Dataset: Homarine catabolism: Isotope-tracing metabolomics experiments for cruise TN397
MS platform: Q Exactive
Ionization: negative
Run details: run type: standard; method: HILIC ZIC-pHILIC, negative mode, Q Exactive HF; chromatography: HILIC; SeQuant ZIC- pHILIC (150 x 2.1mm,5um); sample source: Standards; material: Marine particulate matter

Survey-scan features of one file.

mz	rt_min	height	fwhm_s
107.0369	15.89	1.1e5	9
141.0297	15.89	4.9e4	10
123.0384	15.89	4.8e4	68
151.0698	15.89	4.1e4	20
182.0467	15.89	3.9e4	14
237.1246	15.93	4.8e4	13
102.9876	15.96	5.0e4	30
139.0616	15.98	4.3e4	11
61.0361	15.99	9.2e4	26
240.8709	15.99	6.2e4	16
93.0003	16.01	4.6e4	62
241.0844	16.06	5.2e4	22
68.0243	16.07	4.7e4	12
126.0187	16.07	4.0e4	11
135.9442	16.09	3.3e5	80
122.0239	16.09	4.7e4	26
151.0699	16.09	4.5e4	13
137.9397	16.10	1.4e5	44
118.0037	16.10	5.6e4	23
190.0618	16.10	4.4e4	18
223.0737	16.10	3.9e4	9
96.0556	16.12	1.8e5	55
112.9982	16.12	1.2e5	25
210.0784	16.12	1.1e5	24
99.0077	16.12	4.9e4	11
144.0195	16.12	4.9e4	10
103.0291	16.12	4.6e4	21
61.0270	16.14	7.7e4	26
83.0433	16.14	4.0e4	22
129.0450	16.14	3.8e4	13
83.0320	16.15	3.9e4	44
218.0682	16.17	3.9e4	17
84.0080	16.18	1.9e5	114
165.0410	16.18	4.8e4	14
182.0566	16.18	4.4e4	19
123.0667	16.18	4.1e4	12
164.0573	16.18	3.9e4	18
112.0142	16.18	3.8e4	29
94.9920	16.20	4.4e4	28
61.0175	16.21	3.4e5	9
